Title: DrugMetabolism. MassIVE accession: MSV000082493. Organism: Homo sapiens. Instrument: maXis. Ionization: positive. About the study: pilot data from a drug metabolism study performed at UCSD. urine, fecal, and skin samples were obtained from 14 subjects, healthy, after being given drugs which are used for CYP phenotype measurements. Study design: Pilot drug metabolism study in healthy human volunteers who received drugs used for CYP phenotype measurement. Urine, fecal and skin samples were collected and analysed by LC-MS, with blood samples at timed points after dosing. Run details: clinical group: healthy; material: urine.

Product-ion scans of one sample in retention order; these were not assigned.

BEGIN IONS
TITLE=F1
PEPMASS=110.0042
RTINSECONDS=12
110.004 999
86.987 835
82.009 719
100.020 589
105.000 527
83.010 151
107.019 132
96.981 102
101.019 98
88.016 66
107.106 47
87.988 42
102.022 36
END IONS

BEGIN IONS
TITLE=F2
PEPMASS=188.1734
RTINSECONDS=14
188.173 999
147.022 254
171.147 161
129.010 129
117.095 71
130.079 71
100.068 65
172.150 56
118.975 54
130.013 54
137.037 54
83.018 47
77.073 45
END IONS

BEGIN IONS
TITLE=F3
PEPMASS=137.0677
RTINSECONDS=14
137.067 999
94.060 30
108.037 20
118.981 15
END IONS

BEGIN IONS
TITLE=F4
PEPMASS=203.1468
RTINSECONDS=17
203.145 999
158.127 182
142.940 175
116.066 171
181.005 80
100.073 72
144.990 59
145.046 56
162.996 54
187.072 53
187.103 48
85.025 44
172.108 40
88.080 39
124.931 35
185.134 34
138.087 33
173.109 31
143.042 30
162.971 30
115.068 29
160.953 26
END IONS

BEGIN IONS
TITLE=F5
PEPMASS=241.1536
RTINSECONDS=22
241.153 999
196.081 68
222.100 37
165.061 28
224.998 22
168.084 20
166.068 19
126.062 17
180.066 16
178.075 12
145.047 12
128.103 12
154.068 12
84.079 11
230.759 11
152.063 11
180.086 11
223.078 11
224.059 11
179.072 10
128.035 9
140.052 9
END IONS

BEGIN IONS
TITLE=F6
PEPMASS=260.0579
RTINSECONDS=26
260.057 999
180.100 486
163.072 185
114.061 135
181.104 106
179.091 91
145.059 54
164.075 35
127.043 31
151.068 30
216.032 30
150.067 28
169.058 20
END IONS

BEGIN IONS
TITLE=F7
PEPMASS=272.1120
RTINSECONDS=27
110.055 999
272.109 206
139.048 119
145.043 105
162.021 91
85.026 79
140.003 63
130.081 59
148.035 59
92.047 54
196.028 54
152.068 50
189.155 50
194.036 48
194.100 48
97.022 46
254.175 46
229.127 44
190.093 42
END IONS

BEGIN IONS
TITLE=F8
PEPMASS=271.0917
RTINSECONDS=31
139.048 999
271.091 290
140.052 148
133.046 105
122.020 93
140.030 74
END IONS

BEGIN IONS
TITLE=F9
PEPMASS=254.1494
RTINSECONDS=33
254.152 999
195.111 381
196.089 70
196.112 52
110.092 38
149.104 38
166.133 36
167.113 36
185.066 35
252.147 35
212.942 34
217.053 32
148.112 31
171.996 31
232.053 28
236.014 28
122.090 26
183.053 26
194.130 24
END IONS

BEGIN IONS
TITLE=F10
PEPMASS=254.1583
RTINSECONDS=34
254.157 999
195.110 282
196.115 42
136.927 41
125.070 40
237.129 32
132.976 29
194.128 28
167.111 27
212.143 27
149.102 24
212.070 24
238.129 24
166.138 23
214.955 23
230.934 22
122.089 21
163.074 21
84.955 20
145.049 18
220.104 17
133.051 16
END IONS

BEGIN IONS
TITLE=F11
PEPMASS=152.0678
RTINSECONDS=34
152.067 999
147.022 186
110.056 134
107.046 72
93.026 70
86.055 66
138.017 64
END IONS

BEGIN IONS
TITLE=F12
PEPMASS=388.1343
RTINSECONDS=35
152.068 999
328.106 144
153.071 124
217.120 46
141.017 41
END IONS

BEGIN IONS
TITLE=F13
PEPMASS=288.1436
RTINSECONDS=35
288.144 999
120.959 176
127.032 169
215.017 96
152.997 93
270.144 90
229.056 83
88.106 80
144.098 76
155.014 70
265.027 70
85.023 66
109.022 66
225.082 66
174.928 60
237.016 60
216.986 56
165.097 53
265.006 53
END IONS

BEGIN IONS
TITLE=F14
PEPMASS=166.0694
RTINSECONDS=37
166.067 999
124.043 278
162.007 133
123.060 110
148.995 98
102.965 90
152.073 86
149.062 82
149.109 82
149.040 78
120.042 71
120.071 67
END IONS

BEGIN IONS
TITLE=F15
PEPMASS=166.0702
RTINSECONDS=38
120.076 999
121.078 83
149.041 80
110.029 65
149.058 54
107.054 49
162.959 47
131.048 43
END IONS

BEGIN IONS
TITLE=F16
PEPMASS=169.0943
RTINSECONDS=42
169.094 999
150.089 51
167.053 49
114.052 36
130.979 36
152.050 36
141.096 31
151.045 29
107.045 28
145.988 28
END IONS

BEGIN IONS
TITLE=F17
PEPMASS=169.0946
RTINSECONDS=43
169.096 999
139.029 62
151.095 58
123.049 50
133.072 48
152.069 44
84.958 42
125.055 37
END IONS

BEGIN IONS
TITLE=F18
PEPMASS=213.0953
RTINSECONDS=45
185.101 999
213.095 243
170.075 186
138.995 109
183.918 94
185.051 89
186.020 89
196.020 74
120.004 69
126.033 69
89.057 66
137.020 66
168.026 66
150.967 60
167.077 60
165.061 52
113.950 49
171.081 49
195.082 49
194.125 46
END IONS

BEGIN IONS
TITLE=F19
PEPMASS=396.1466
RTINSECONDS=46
220.115 999
202.103 238
378.142 209
184.095 173
379.138 173
148.093 104
394.185 101
396.146 98
232.899 95
377.263 91
248.090 85
300.838 85
299.012 82
331.111 78
337.109 78
294.991 75
331.988 72
205.097 69
219.072 69
293.986 69
338.892 69
378.294 69
END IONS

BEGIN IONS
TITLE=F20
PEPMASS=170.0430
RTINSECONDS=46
124.035 999
95.007 830
170.042 644
152.028 311
124.113 154
94.024 116
130.008 82
152.069 67
95.028 51
153.053 49
END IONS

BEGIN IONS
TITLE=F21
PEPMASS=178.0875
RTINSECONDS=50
114.086 999
178.090 341
108.043 172
161.063 106
131.995 79
146.958 79
133.023 68
136.913 65
90.033 55
160.074 52
116.071 46
154.939 46
END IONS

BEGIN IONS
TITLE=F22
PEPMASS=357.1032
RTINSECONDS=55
181.070 999
357.102 137
182.073 125
247.078 117
223.082 86
321.076 41
END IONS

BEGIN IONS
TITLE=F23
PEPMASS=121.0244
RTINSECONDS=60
121.024 999
92.044 41
104.000 14
107.023 12
115.000 7
END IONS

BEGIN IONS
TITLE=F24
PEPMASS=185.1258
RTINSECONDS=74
185.127 999
126.088 483
125.103 130
143.117 115
127.090 46
181.952 34
128.944 21
END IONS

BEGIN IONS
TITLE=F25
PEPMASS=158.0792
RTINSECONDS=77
83.044 999
158.079 146
106.987 108
140.947 98
117.979 88
134.971 78
146.954 71
131.988 68
140.978 68
152.996 68
END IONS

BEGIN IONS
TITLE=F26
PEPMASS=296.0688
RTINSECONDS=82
167.024 999
130.047 196
296.066 172
197.061 90
88.034 63
168.023 58
279.056 51
167.053 50
257.981 42
END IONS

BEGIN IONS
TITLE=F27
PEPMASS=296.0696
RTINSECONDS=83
167.025 999
130.046 412
296.070 317
197.063 112
88.036 64
168.022 47
169.125 44
266.983 44
208.046 42
END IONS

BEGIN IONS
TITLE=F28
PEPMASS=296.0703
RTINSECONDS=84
167.024 999
130.047 336
197.064 291
296.072 150
88.033 132
168.028 98
84.041 73
198.066 73
132.040 68
233.024 66
289.044 45
115.070 41
167.066 41
END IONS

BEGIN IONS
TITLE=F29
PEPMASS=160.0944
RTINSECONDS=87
76.033 999
85.058 107
128.943 79
146.961 74
142.079 57
106.985 55
131.972 52
91.942 50
125.048 50
76.974 47
END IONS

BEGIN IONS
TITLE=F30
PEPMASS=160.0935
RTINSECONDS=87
76.033 999
85.059 617
160.092 470
114.087 94
128.947 74
142.088 66
77.037 52
116.975 42
113.057 40
END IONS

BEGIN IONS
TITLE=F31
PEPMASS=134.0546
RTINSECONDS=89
134.056 999
106.062 53
END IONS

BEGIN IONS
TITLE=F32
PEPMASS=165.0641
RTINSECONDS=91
165.063 999
123.041 315
147.061 169
134.024 80
138.050 75
147.032 64
139.053 50
END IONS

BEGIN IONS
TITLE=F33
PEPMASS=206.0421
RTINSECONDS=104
206.044 999
178.049 231
189.076 141
160.034 129
181.131 111
171.069 100
144.988 97
189.029 88
130.059 79
183.996 73
180.056 67
163.007 62
129.050 59
181.012 59
125.078 53
188.032 47
END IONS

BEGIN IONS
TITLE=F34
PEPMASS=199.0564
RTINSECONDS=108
199.058 999
117.926 98
160.959 79
158.959 76
172.953 76
182.958 76
146.956 66
162.089 66
176.972 66
158.002 63
170.994 57
175.970 57
END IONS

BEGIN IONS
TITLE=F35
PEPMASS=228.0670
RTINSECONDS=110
228.068 999
198.075 101
181.069 78
150.053 46
204.965 26
180.064 24
165.010 16
166.054 15
217.049 15
163.936 13
210.109 12
214.053 11
151.055 11
163.062 11
186.952 11
84.955 9
116.066 9
135.060 9
END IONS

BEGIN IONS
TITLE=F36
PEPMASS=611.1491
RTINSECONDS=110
611.146 999
490.129 357
283.134 275
444.143 246
284.137 147
342.043 119
490.069 113
491.130 102
445.138 99
266.120 88
204.098 85
513.015 85
456.020 79
380.912 71
315.128 68
495.941 68
525.800 68
189.082 65
253.044 65
279.055 65
296.935 65
492.096 65
END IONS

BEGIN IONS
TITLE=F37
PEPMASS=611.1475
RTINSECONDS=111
611.146 999
490.127 520
283.134 363
268.109 294
314.094 219
444.138 210
459.163 179
445.139 175
491.130 141
236.163 132
252.102 132
509.983 125
262.914 113
186.082 110
444.091 110
458.205 85
225.091 81
397.067 81
232.109 78
433.861 78
492.135 75
265.115 72
END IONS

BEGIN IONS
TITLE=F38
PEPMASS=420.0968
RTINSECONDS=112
244.063 999
181.072 611
420.097 201
357.109 192
150.053 136
245.064 129
163.061 119
182.073 102
246.062 99
213.062 97
239.890 97
183.076 78
289.119 56
164.057 53
168.055 53
200.055 53
418.106 53
180.064 49
201.088 49
351.953 49
401.214 44
265.000 41
END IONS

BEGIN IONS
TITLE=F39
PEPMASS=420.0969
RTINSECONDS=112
181.072 999
244.063 908
357.105 274
420.094 210
182.076 74
358.106 70
226.051 58
245.063 54
335.998 54
213.063 51
180.089 48
246.052 46
122.056 43
238.967 42
END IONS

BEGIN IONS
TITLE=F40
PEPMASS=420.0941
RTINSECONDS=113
244.061 999
181.071 695
420.094 301
357.105 164
245.071 96
273.015 47
365.010 47
179.068 45
246.067 44
327.165 44
163.060 42
315.982 42
361.081 40
END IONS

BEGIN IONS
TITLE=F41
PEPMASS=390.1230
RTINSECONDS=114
196.076 999
197.082 354
230.992 102
198.069 95
307.076 88
166.088 79
150.085 75
155.064 75
199.064 75
232.062 72
293.029 72
343.412 69
264.106 65
350.054 62
156.916 59
214.097 59
259.101 59
339.112 59
176.941 56
269.926 56
234.114 52
END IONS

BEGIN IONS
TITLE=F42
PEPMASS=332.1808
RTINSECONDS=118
149.058 999
215.101 497
187.105 292
150.059 107
216.102 92
199.023 88
118.076 64
104.048 58
156.033 58
230.882 55
306.022 51
217.156 49
188.106 47
289.106 47
224.021 45
332.185 43
174.044 41
END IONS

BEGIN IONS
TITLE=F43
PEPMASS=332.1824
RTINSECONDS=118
149.057 999
187.105 322
215.098 315
150.060 217
118.092 89
165.049 89
293.005 84
158.114 71
105.030 69
330.151 69
157.938 64
220.991 64
141.092 62
199.016 62
220.022 62
164.034 59
245.081 59
313.893 59
131.024 57
268.168 57
151.092 52
279.061 52
END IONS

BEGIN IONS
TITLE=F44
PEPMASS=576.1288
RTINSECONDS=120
415.081 999
397.072 389
416.082 261
254.033 230
236.022 121
398.076 104
327.100 91
192.030 79
345.110 75
180.064 67
218.012 62
210.041 61
371.090 48
174.022 40
END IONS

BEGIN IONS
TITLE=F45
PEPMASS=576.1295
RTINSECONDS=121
415.082 999
397.071 472
416.084 186
254.033 123
236.021 104
398.074 73
327.100 69
218.010 68
210.043 60
192.031 59
345.112 50
174.021 49
180.063 48
417.082 47
371.093 46
END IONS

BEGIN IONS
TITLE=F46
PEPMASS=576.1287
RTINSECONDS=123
415.082 999
397.070 519
416.084 246
236.024 157
254.033 151
398.073 130
192.033 79
210.040 66
371.087 57
327.100 53
399.067 50
353.082 44
END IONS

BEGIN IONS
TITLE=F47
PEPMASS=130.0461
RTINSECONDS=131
130.046 999
84.039 505
102.049 22
83.054 22
END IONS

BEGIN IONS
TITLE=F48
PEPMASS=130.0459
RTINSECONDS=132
130.046 999
84.039 554
102.058 43
83.056 33
85.025 32
128.062 32
END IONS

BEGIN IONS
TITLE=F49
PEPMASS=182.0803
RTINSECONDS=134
107.043 999
182.080 119
170.043 70
106.030 62
159.967 62
96.087 60
141.954 57
108.047 47
107.947 44
142.968 44
END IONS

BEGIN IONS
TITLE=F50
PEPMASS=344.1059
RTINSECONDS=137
344.106 999
169.116 89
182.082 85
236.077 83
105.025 70
120.075 68
311.114 59
136.036 53
253.106 53
218.911 51
278.114 51
112.017 49
116.064 49
136.925 49
198.034 49
213.027 49
299.117 47
180.099 45
186.056 45
229.113 45
294.188 45
197.999 42
END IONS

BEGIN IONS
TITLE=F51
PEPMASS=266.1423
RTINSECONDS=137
207.065 999
130.046 515
85.023 414
248.090 290
129.062 261
147.070 230
262.986 170
199.025 122
91.049 110
136.067 79
208.068 72
131.049 69
207.024 69
157.069 65
163.077 65
219.113 60
144.103 58
161.968 58
244.959 58
105.029 55
151.076 55
102.050 53
END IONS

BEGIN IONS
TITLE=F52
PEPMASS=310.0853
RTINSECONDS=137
181.041 999
130.046 266
310.084 199
182.042 122
END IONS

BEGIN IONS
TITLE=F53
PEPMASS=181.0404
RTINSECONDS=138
181.042 999
137.057 176
105.029 133
135.086 126
163.082 98
141.951 68
166.011 65
107.044 56
84.954 51
152.049 47
162.043 44
133.037 40
160.064 40
82.032 38
140.949 35
163.023 30
88.924 28
END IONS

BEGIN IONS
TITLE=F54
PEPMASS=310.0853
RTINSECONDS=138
181.041 999
130.046 290
310.086 237
182.043 91
END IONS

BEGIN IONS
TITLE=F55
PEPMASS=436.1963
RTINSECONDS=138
436.196 999
232.982 126
434.216 123
201.125 120
260.161 116
227.145 69
258.185 44
261.162 42
262.177 42
364.048 42
145.018 38
207.046 35
285.098 34
242.152 32
365.117 32
434.044 32
434.269 32
210.975 31
221.128 31
403.161 31
413.078 30
418.142 30
END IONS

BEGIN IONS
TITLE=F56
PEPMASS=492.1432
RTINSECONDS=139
492.143 999
316.112 273
182.060 65
317.109 48
283.133 23
338.113 22
337.096 22
232.985 18
489.141 16
279.107 16
487.708 15
135.048 14
257.101 14
301.121 13
487.741 13
318.119 13
453.059 11
END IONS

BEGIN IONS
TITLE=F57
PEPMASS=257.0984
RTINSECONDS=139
257.098 999
213.153 61
84.936 59
198.127 56
76.044 52
252.948 52
85.020 50
195.118 50
199.089 48
226.085 46
239.152 46
241.156 46
223.053 41
130.055 39
END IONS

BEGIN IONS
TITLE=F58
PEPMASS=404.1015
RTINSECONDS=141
404.098 999
228.069 233
180.069 111
402.184 91
198.080 87
227.126 71
153.085 63
253.116 59
194.950 57
342.181 57
214.152 53
116.064 51
170.134 51
211.098 51
271.114 49
286.997 49
148.030 47
208.139 47
227.106 47
285.141 47
199.070 45
358.027 45
END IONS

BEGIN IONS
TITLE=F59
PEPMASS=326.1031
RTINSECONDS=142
298.117 999
313.141 230
299.122 185
210.010 100
145.054 91
264.024 90
130.056 59
243.043 57
322.033 57
211.102 50
86.092 47
280.085 46
309.152 46
294.119 45
106.978 44
130.040 41
314.149 40
END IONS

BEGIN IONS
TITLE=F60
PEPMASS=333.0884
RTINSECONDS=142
149.056 999
327.118 424
331.189 404
328.130 301
155.085 291
268.115 284
331.133 263
150.067 246
296.104 205
312.100 198
105.026 188
151.067 181
130.043 171
154.085 157
210.005 154
326.112 150
313.927 133
145.062 130
308.066 127
327.041 127
76.035 123
106.980 116
END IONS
